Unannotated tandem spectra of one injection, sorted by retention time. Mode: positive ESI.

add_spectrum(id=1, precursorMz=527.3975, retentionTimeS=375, mz=[89.0584, 133.0841, 227.1996, 228.2028, 509.3683, 510.3725, 527.3985], intensity=[3, 3, 100, 15, 16, 4, 6])

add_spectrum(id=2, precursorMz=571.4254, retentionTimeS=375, mz=[89.0581, 133.0850, 177.1105, 227.1996, 228.2029, 553.3948, 554.3983, 571.4241], intensity=[4, 4, 2, 100, 15, 16, 5, 11])

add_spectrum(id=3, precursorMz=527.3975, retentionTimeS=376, mz=[89.0584, 133.0842, 227.1993, 228.2028, 509.3673, 510.3718, 527.3967], intensity=[3, 4, 100, 15, 17, 6, 6])

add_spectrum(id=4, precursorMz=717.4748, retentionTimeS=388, mz=[89.0591, 95.0853, 117.0666, 117.0895, 121.0646, 131.0817, 133.0852, 157.1174, 177.1106, 178.1142, 187.1385, 199.1406, 221.1539, 283.2368, 355.2657, 595.3328, 641.3770, 655.3708, 714.4849, 715.4651, 715.5456, 717.4739], intensity=[11, 4, 9, 4, 5, 4, 6, 4, 4, 4, 4, 4, 4, 6, 5, 4, 5, 5, 5, 8, 7, 100])

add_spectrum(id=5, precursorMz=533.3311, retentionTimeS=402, mz=[81.0701, 89.0587, 123.1148, 133.0833, 146.1021, 151.1447, 211.2014, 227.1984, 231.2189, 255.2312, 256.2345, 276.1611, 393.2104, 413.2562, 522.3379, 522.8361, 530.3023, 530.8487, 531.2424, 531.3074, 531.3880, 533.3307], intensity=[3, 9, 3, 7, 2, 2, 3, 17, 2, 66, 11, 3, 2, 2, 2, 2, 5, 5, 2, 3, 27, 100])

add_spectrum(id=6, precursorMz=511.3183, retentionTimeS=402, mz=[89.0581, 95.0831, 131.0653, 133.0855, 177.1115, 199.1270, 221.1410, 227.1991, 228.2008, 243.1562, 255.2305, 256.2346, 257.2389, 265.1751, 315.7146, 331.2627, 427.2690, 500.3335, 508.3690, 508.8411, 509.4093, 511.3188], intensity=[19, 3, 2, 20, 4, 3, 6, 13, 4, 5, 96, 21, 3, 5, 3, 4, 3, 4, 3, 3, 3, 100])

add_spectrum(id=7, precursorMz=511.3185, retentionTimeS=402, mz=[81.0686, 89.0566, 105.0701, 117.0909, 124.0767, 133.0845, 144.0753, 166.0877, 177.1120, 210.1139, 211.2053, 221.1304, 227.2002, 228.2005, 255.2306, 256.2346, 315.7214, 500.3252, 508.3083, 508.8376, 509.3095, 511.3180], intensity=[3, 12, 2, 3, 2, 12, 2, 4, 3, 4, 3, 2, 36, 4, 100, 15, 3, 4, 5, 3, 3, 86])

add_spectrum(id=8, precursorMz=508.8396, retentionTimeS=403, mz=[89.0566, 117.0895, 131.0690, 133.0852, 155.0976, 177.1125, 188.1037, 210.1166, 211.2023, 227.2009, 228.2008, 254.1449, 255.2304, 256.2337, 359.7413, 447.2822, 465.3474, 500.3249, 500.8312, 506.3180, 507.2932, 508.8386], intensity=[5, 2, 3, 9, 2, 3, 2, 3, 2, 34, 4, 3, 100, 14, 2, 3, 2, 5, 8, 3, 13, 6])

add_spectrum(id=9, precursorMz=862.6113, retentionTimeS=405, mz=[89.0582, 133.0845, 177.1120, 255.2311, 256.2344, 845.5884, 862.6119], intensity=[6, 8, 4, 100, 17, 2, 42])

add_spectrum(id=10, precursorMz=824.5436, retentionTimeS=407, mz=[255.2305, 256.2339, 257.2380, 595.3297, 820.5934, 824.5446], intensity=[3, 2, 1, 2, 2, 100])

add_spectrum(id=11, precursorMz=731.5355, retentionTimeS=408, mz=[89.0586, 133.0846, 177.1111, 255.2312, 256.2346, 713.5046, 731.5360], intensity=[5, 7, 2, 100, 17, 5, 16])

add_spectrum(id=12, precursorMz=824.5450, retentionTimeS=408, mz=[255.2318, 256.2339, 595.3261, 820.5897, 821.6030, 824.5444], intensity=[3, 3, 2, 2, 1, 100])

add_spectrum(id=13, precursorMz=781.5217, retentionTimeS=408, mz=[779.5145, 781.5223], intensity=[100, 10])

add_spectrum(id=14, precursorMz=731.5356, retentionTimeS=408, mz=[89.0584, 133.0846, 177.1105, 255.2312, 256.2346, 713.5065, 714.5100, 731.5355], intensity=[5, 6, 3, 100, 16, 10, 3, 28])

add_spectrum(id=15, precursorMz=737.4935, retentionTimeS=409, mz=[735.4880, 737.4936], intensity=[100, 10])

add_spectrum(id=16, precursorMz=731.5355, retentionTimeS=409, mz=[89.0583, 133.0847, 177.1112, 255.2311, 256.2348, 713.5057, 731.5352], intensity=[5, 6, 2, 100, 17, 6, 18])

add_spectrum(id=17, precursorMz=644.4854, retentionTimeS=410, mz=[89.0586, 133.0848, 255.2311, 256.2343, 419.2244, 625.4525, 626.4545, 642.4797, 644.4855], intensity=[4, 5, 100, 18, 2, 12, 4, 44, 4])

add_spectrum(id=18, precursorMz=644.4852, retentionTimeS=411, mz=[89.0585, 133.0848, 255.2312, 256.2344, 419.2251, 625.4531, 626.4562, 642.4792, 644.4836], intensity=[4, 4, 100, 19, 2, 10, 3, 36, 3])

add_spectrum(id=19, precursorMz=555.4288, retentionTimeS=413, mz=[89.0582, 133.0844, 255.2310, 256.2341, 257.2378, 537.4000, 538.4034, 555.4293], intensity=[2, 2, 100, 19, 2, 12, 4, 6])

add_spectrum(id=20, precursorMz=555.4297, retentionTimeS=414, mz=[89.0586, 133.0843, 255.2310, 256.2344, 537.4001, 538.4040, 555.4301], intensity=[3, 2, 100, 18, 19, 6, 9])

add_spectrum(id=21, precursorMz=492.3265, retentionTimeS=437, mz=[89.0572, 98.9839, 109.0987, 123.1154, 131.0689, 133.0817, 144.0772, 171.1373, 177.1104, 188.1021, 208.1423, 221.1371, 239.2367, 283.2621, 284.2641, 285.2708, 307.2241, 307.7156, 327.2867, 355.2572, 356.2678, 490.4019], intensity=[13, 2, 2, 4, 2, 3, 3, 14, 7, 4, 2, 3, 6, 100, 21, 3, 2, 2, 2, 4, 2, 3])

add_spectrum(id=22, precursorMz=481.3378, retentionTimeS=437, mz=[87.0449, 89.0583, 95.0863, 97.1046, 117.0912, 133.0833, 151.1507, 155.0957, 177.1108, 221.1375, 239.2304, 283.2631, 284.2639, 285.2714, 309.1939, 479.3328], intensity=[3, 17, 2, 2, 3, 13, 3, 4, 4, 7, 3, 100, 24, 3, 2, 16])

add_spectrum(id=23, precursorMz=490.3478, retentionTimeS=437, mz=[87.0425, 89.0584, 133.0847, 166.0914, 171.1350, 177.1116, 188.1033, 199.1653, 221.1377, 239.2259, 254.1398, 283.2623, 284.2652, 355.2585, 356.2672, 377.2116, 488.3019, 488.7930], intensity=[2, 13, 8, 2, 8, 5, 4, 3, 3, 2, 3, 100, 16, 4, 3, 2, 4, 3])

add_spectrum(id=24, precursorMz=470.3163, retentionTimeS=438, mz=[80.0524, 83.0836, 85.0985, 89.0572, 95.0849, 107.0871, 133.0853, 143.0844, 146.0941, 166.0889, 177.1093, 193.1033, 199.1294, 239.2363, 283.2632, 284.2679, 288.2806, 307.2130, 347.2592, 373.2769, 467.2922, 470.3124], intensity=[4, 4, 6, 9, 5, 3, 5, 3, 3, 7, 3, 3, 3, 11, 100, 12, 3, 3, 3, 5, 4, 7])

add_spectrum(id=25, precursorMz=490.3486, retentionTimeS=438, mz=[81.0681, 89.0589, 133.0850, 144.0755, 166.0872, 177.1130, 188.1070, 221.1372, 239.2374, 254.1391, 283.2621, 284.2292, 284.2662, 285.2722, 355.2658, 377.2153, 465.2764, 488.3006], intensity=[2, 7, 5, 3, 3, 4, 2, 4, 4, 2, 100, 3, 18, 3, 2, 4, 2, 5])

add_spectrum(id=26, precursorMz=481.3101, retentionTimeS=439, mz=[87.0414, 89.0580, 131.0696, 133.0841, 134.0886, 155.0979, 175.0988, 177.1109, 221.1393, 239.2363, 283.2625, 284.2655, 285.2726, 309.1916, 481.3063], intensity=[3, 24, 3, 25, 3, 4, 3, 16, 5, 5, 100, 25, 3, 2, 96])

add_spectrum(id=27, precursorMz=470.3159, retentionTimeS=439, mz=[89.0585, 109.1036, 123.1145, 133.0865, 135.1160, 176.1030, 178.1104, 210.1220, 221.2267, 239.2337, 265.1647, 283.1636, 283.2621, 284.2643, 285.2731, 286.2747, 351.1975, 470.3135], intensity=[3, 3, 5, 6, 5, 2, 3, 3, 3, 10, 4, 2, 100, 29, 3, 2, 4, 5])

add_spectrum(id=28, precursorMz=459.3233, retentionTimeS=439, mz=[81.0689, 87.0421, 89.0589, 95.0833, 133.0848, 134.0895, 155.0957, 177.1116, 221.1393, 265.1705, 283.2613, 284.2676, 285.2684, 457.3248], intensity=[4, 3, 17, 3, 18, 4, 5, 11, 3, 3, 100, 15, 2, 4])

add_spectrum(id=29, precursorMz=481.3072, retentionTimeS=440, mz=[87.0414, 89.0587, 124.0804, 133.0846, 177.1115, 199.1278, 199.1659, 221.1385, 239.2354, 265.1647, 283.2628, 284.2661, 481.3064], intensity=[2, 16, 3, 13, 7, 2, 2, 4, 5, 2, 78, 15, 100])

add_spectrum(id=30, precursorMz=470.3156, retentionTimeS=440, mz=[83.0836, 87.0458, 89.0585, 95.0827, 99.1167, 133.0852, 144.0771, 177.1121, 239.2079, 239.2370, 240.2384, 254.1431, 283.2617, 284.2659, 307.2200, 333.1866, 357.2784, 377.2201, 419.2330], intensity=[2, 3, 6, 3, 3, 3, 4, 3, 2, 7, 2, 3, 100, 14, 2, 2, 2, 4, 2])

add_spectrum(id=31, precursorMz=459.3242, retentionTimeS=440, mz=[85.1005, 89.0582, 133.0843, 177.1106, 199.1239, 221.1386, 239.2366, 265.1575, 283.2625, 284.2663, 285.2667], intensity=[4, 18, 25, 14, 2, 5, 2, 3, 100, 16, 3])

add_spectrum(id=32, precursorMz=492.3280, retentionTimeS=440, mz=[85.0995, 87.0416, 89.0592, 90.0622, 97.0956, 103.0799, 109.1007, 133.0855, 135.1149, 166.0889, 171.1369, 177.1125, 255.2309, 283.1702, 283.2618, 284.2662, 309.1906, 312.8819, 329.2353, 333.1896, 377.2214, 489.3004], intensity=[3, 2, 6, 6, 2, 3, 3, 2, 4, 2, 4, 8, 5, 2, 100, 28, 3, 2, 2, 4, 3, 5])

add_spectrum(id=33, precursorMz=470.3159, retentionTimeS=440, mz=[89.0570, 95.0838, 109.1013, 133.0862, 137.1323, 166.0858, 177.1095, 188.1042, 199.1658, 210.1094, 239.2362, 283.2624, 284.2644, 463.2517, 470.3180], intensity=[7, 5, 4, 4, 4, 4, 10, 2, 2, 3, 7, 100, 19, 2, 11])

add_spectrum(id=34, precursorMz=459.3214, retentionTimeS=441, mz=[83.0869, 89.0575, 95.0859, 113.0578, 124.0432, 133.0847, 177.1106, 199.1213, 219.1971, 221.1350, 265.1593, 283.2623, 284.2686, 307.2820, 353.2161, 376.2030, 456.7920, 457.3119], intensity=[4, 27, 4, 2, 2, 29, 13, 2, 3, 2, 2, 100, 19, 2, 2, 2, 2, 2])

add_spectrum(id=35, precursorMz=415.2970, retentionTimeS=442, mz=[80.0532, 81.0645, 85.1010, 89.0583, 90.0617, 98.0241, 119.0833, 124.0777, 133.0839, 137.1295, 177.1087, 199.1281, 235.2389, 239.2372, 240.2408, 241.2367, 283.1785, 283.2613, 284.2684, 327.2900, 355.2812, 413.3284], intensity=[5, 4, 6, 31, 4, 5, 4, 5, 8, 7, 20, 8, 6, 14, 9, 4, 4, 100, 14, 4, 9, 4])

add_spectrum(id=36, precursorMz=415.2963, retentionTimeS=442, mz=[85.0991, 87.0432, 89.0579, 97.0998, 109.0998, 123.1132, 124.0786, 133.0824, 134.0908, 145.0974, 164.1027, 177.1105, 200.1256, 219.1266, 221.1382, 232.1665, 239.2362, 242.1908, 283.2619, 284.2663, 295.2538, 327.2086], intensity=[5, 4, 33, 5, 7, 6, 6, 19, 4, 4, 4, 10, 4, 4, 13, 5, 8, 5, 100, 15, 4, 5])

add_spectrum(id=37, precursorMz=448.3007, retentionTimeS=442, mz=[89.0555, 117.0898, 133.0837, 168.1028, 171.1411, 183.1733, 195.1026, 210.1133, 239.2334, 256.2308, 265.0952, 276.1510, 282.1808, 283.2617, 284.2694, 285.2634, 311.2960, 333.1925, 343.2127, 416.2186, 422.3581, 437.2458], intensity=[8, 17, 10, 5, 8, 30, 7, 9, 15, 13, 8, 10, 11, 100, 26, 7, 10, 8, 6, 10, 6, 7])

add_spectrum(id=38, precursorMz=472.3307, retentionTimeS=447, mz=[80.0551, 87.0461, 89.0580, 97.0595, 102.0635, 106.0432, 117.0678, 124.0765, 133.0835, 135.1159, 177.1099, 199.1252, 209.1142, 265.2546, 283.2580, 285.1844, 308.1498, 309.2746, 310.2833, 411.3040, 469.3109, 470.3132], intensity=[17, 13, 32, 6, 6, 8, 6, 8, 16, 7, 10, 9, 7, 15, 16, 7, 7, 67, 16, 8, 100, 55])

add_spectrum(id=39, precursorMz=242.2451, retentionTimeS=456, mz=[86.1055, 139.1391, 189.1631, 193.1650, 224.2365, 237.8761], intensity=[84, 100, 80, 72, 72, 92])

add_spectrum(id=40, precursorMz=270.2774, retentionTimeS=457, mz=[95.0851, 270.2771], intensity=[2, 100])

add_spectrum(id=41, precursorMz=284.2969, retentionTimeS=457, mz=[81.0667, 83.0842, 89.0562, 93.0657, 102.0619, 154.1190, 155.1083, 160.8263, 177.1127, 191.1393, 191.8703, 211.8460, 236.1130, 242.0827, 281.2536, 284.2937], intensity=[6, 5, 5, 6, 5, 5, 5, 4, 6, 6, 4, 5, 5, 4, 4, 100])

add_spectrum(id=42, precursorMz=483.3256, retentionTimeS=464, mz=[81.0261, 81.0674, 131.0694, 133.0842, 135.1028, 135.1257, 185.0295, 199.1679, 261.1488, 268.9131, 283.1706, 336.2587, 388.0215, 464.2864, 465.0992, 467.3631, 477.4703, 481.0963, 481.2528, 481.3472, 481.4218, 483.3300], intensity=[4, 4, 4, 7, 4, 3, 3, 3, 4, 3, 3, 3, 3, 3, 3, 3, 4, 5, 3, 100, 3, 87])

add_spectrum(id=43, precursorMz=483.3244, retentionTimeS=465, mz=[86.0585, 87.0452, 89.0598, 100.0737, 101.0959, 105.0732, 119.0860, 121.0997, 139.1133, 144.0969, 148.1236, 153.0885, 164.0155, 211.1725, 227.1934, 359.2036, 416.7202, 423.3287, 481.2968, 481.3494, 481.5160, 483.3257], intensity=[13, 5, 10, 5, 5, 5, 4, 5, 4, 5, 6, 5, 5, 4, 4, 5, 5, 6, 5, 100, 10, 75])

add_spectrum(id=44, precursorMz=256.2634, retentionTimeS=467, mz=[84.0795, 97.1008, 185.8713, 189.8611, 239.1489, 256.2611], intensity=[3, 4, 3, 4, 4, 100])

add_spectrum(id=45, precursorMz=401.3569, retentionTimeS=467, mz=[109.1002, 110.1037, 116.0699, 123.1157, 127.1101, 128.1149, 161.0580, 172.1402, 239.1400, 239.2377, 247.2076, 252.1792, 280.2578, 297.2289, 297.2799, 310.3076, 365.3400, 366.3459, 383.3328, 385.3313, 399.2395, 399.2827], intensity=[100, 18, 3, 4, 44, 4, 3, 4, 6, 24, 3, 5, 3, 7, 22, 4, 17, 9, 6, 4, 4, 7])

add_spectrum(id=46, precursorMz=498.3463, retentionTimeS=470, mz=[81.0692, 87.0411, 89.0585, 97.1001, 133.0849, 157.0996, 177.1107, 221.1361, 283.1765, 311.2931, 312.2972, 313.3044, 485.2795, 495.3122, 495.8259], intensity=[2, 3, 20, 2, 36, 2, 10, 2, 2, 100, 30, 4, 2, 4, 7])

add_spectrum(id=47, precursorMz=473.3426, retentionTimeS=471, mz=[87.0451, 89.0579, 95.0855, 98.9841, 109.1069, 124.0740, 133.0849, 137.9006, 171.1364, 177.1096, 199.1701, 219.1118, 221.1380, 227.1983, 267.2705, 283.2625, 311.2923, 312.2996, 324.3287, 470.3488, 471.3421, 473.3377], intensity=[4, 35, 7, 7, 4, 4, 24, 4, 25, 11, 9, 3, 8, 14, 3, 4, 100, 23, 3, 6, 8, 5])

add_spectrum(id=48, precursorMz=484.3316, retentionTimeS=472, mz=[81.0314, 81.0676, 83.0833, 85.1003, 89.0589, 95.0841, 109.0990, 117.0859, 133.0829, 144.0775, 171.1377, 221.1423, 245.1982, 267.2648, 287.1978, 311.2938, 312.2991, 351.1778, 377.2180, 413.2560, 481.2624, 481.3695], intensity=[4, 4, 7, 4, 9, 5, 6, 6, 11, 7, 4, 7, 3, 10, 3, 100, 32, 3, 3, 3, 3, 5])

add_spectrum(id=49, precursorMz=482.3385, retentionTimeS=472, mz=[85.0960, 87.0406, 89.0576, 95.0845, 97.0991, 123.1154, 133.0844, 144.0746, 149.1287, 166.0883, 199.1239, 199.2081, 210.1188, 267.2641, 283.2657, 311.2935, 312.2986, 313.2914, 321.2373, 413.2452, 480.2922, 480.7865], intensity=[3, 3, 9, 7, 3, 2, 3, 4, 3, 6, 2, 3, 3, 4, 3, 100, 13, 3, 3, 2, 4, 3])

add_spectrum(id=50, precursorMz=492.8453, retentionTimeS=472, mz=[80.0532, 89.0591, 95.0821, 102.0676, 109.1038, 133.0845, 177.1112, 199.1225, 227.1977, 267.2644, 297.2767, 311.2939, 312.3002, 313.3060, 353.2145], intensity=[3, 18, 3, 3, 3, 19, 11, 2, 4, 3, 4, 100, 22, 2, 2])

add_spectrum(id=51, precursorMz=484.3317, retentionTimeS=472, mz=[89.0578, 95.0834, 97.1020, 133.0847, 137.1330, 144.0769, 166.0894, 173.1445, 177.1094, 188.1070, 210.1164, 267.2692, 283.1701, 311.2928, 312.2953, 313.2995, 377.2150], intensity=[10, 7, 6, 6, 2, 4, 5, 2, 2, 2, 4, 8, 2, 100, 21, 3, 4])

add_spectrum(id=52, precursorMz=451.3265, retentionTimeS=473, mz=[87.0401, 89.0592, 100.0850, 109.1001, 116.9978, 129.0920, 133.0848, 134.0856, 137.1345, 155.1000, 157.1205, 171.1363, 177.1134, 183.1726, 184.1740, 221.1359, 227.1983, 309.9194, 311.2935, 312.2943, 353.2157, 438.3341], intensity=[6, 13, 4, 3, 3, 3, 24, 5, 3, 3, 3, 11, 17, 11, 4, 3, 17, 4, 100, 13, 3, 3])

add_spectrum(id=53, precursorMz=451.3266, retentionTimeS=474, mz=[83.0848, 85.0999, 87.0428, 89.0582, 95.0841, 102.0626, 109.0993, 131.0700, 133.0839, 164.1002, 171.1386, 177.1100, 221.1374, 262.8735, 265.1642, 267.2648, 311.2929, 312.2958, 313.3054], intensity=[2, 5, 3, 35, 6, 3, 2, 4, 41, 2, 4, 21, 3, 3, 5, 7, 100, 23, 2])

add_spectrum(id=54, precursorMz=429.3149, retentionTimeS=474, mz=[87.0433, 89.0590, 95.0838, 109.0988, 125.1270, 133.0841, 146.0903, 164.0834, 168.1064, 171.1336, 177.1078, 200.1748, 219.1190, 227.2010, 228.1712, 253.1922, 277.0924, 311.2932, 312.3017, 329.2849, 414.3567, 426.3826], intensity=[4, 12, 9, 12, 5, 28, 6, 5, 6, 5, 38, 7, 4, 7, 5, 7, 7, 100, 15, 5, 4, 5])

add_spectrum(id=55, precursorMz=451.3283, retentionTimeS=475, mz=[81.0753, 85.1011, 89.0357, 89.0580, 95.0833, 98.9830, 105.9945, 109.1035, 133.0853, 142.0872, 155.0944, 171.1411, 177.1114, 199.1252, 249.2757, 267.2661, 310.7136, 311.1975, 311.2506, 311.2944, 312.2928, 313.2974], intensity=[3, 4, 3, 25, 5, 13, 2, 4, 35, 2, 3, 5, 15, 5, 3, 8, 3, 6, 4, 100, 16, 6])

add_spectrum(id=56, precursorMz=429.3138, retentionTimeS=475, mz=[84.0889, 87.0427, 88.0440, 89.0585, 95.0836, 124.0802, 131.0636, 133.0853, 137.1311, 155.1031, 171.1391, 177.1105, 201.1635, 219.0945, 221.1378, 227.2004, 233.1695, 265.1640, 267.2697, 272.9613, 311.2932, 312.2963], intensity=[5, 13, 6, 26, 9, 9, 4, 39, 8, 10, 4, 17, 5, 4, 7, 12, 5, 9, 10, 5, 100, 13])

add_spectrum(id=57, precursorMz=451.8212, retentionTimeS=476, mz=[89.0610, 97.0973, 123.1148, 133.0840, 135.0993, 139.1500, 171.1311, 172.1369, 177.1116, 183.1724, 184.1753, 190.1153, 211.1397, 267.2628, 310.7828, 311.2964, 312.2125, 312.2929, 371.1364, 408.7509, 412.2794, 422.7274], intensity=[20, 8, 8, 29, 7, 11, 9, 8, 23, 13, 9, 10, 6, 13, 6, 100, 7, 30, 7, 16, 5, 9])

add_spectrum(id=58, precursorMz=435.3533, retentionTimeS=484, mz=[85.0992, 98.9521, 98.9825, 116.9927, 171.1344, 178.0297, 181.9763, 183.2077, 195.1211, 198.9877, 267.1753, 270.2340, 283.2710, 328.1788, 357.3017, 408.8655], intensity=[8, 9, 100, 7, 5, 7, 6, 6, 7, 5, 5, 5, 22, 8, 5, 7])

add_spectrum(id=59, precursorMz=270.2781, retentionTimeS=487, mz=[79.0545, 97.1003, 158.1522, 196.2044, 227.2005, 245.9697, 252.2647, 253.1506, 253.2707, 270.2763], intensity=[2, 2, 3, 2, 2, 2, 6, 2, 4, 100])

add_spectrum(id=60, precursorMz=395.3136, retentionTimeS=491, mz=[85.1005, 95.0864, 127.1115, 160.1237, 175.1457, 179.9208, 183.1235, 205.1614, 213.0355, 305.1652, 379.3207, 390.9099, 393.3141, 395.3114], intensity=[8, 12, 8, 6, 7, 7, 6, 9, 8, 10, 6, 6, 9, 100])

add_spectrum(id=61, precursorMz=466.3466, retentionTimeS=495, mz=[80.0535, 83.0844, 95.0824, 99.1165, 157.1214, 163.1345, 176.1473, 177.0882, 177.1138, 187.1074, 199.1693, 223.0582, 227.2018, 275.2753, 283.1778, 314.2900, 335.9955, 349.2206, 389.1620, 401.7978, 406.3004, 446.4122], intensity=[55, 44, 42, 40, 36, 58, 42, 40, 78, 47, 44, 38, 51, 44, 40, 64, 51, 100, 55, 36, 47, 42])

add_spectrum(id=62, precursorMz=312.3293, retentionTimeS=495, mz=[83.0857, 131.0889, 168.1290, 277.2799, 297.1664, 310.3075], intensity=[38, 40, 96, 57, 57, 100])

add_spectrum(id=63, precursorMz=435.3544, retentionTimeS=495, mz=[81.0664, 98.9823, 99.0722, 107.0829, 109.1014, 116.9929, 131.0308, 171.0093, 177.0876, 198.9793, 210.9960, 214.0016, 267.1758, 268.1659, 277.2943, 283.2597, 433.3823], intensity=[4, 100, 3, 2, 6, 9, 3, 3, 3, 4, 5, 2, 10, 2, 3, 4, 2])

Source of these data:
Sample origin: Homo sapiens
Acquired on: maXis impact HD
Study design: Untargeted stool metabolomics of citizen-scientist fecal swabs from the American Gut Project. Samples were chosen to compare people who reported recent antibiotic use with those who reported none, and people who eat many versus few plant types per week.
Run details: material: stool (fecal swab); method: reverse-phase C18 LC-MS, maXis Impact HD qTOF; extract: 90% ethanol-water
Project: American Gut Phase 1 - Metabolomics
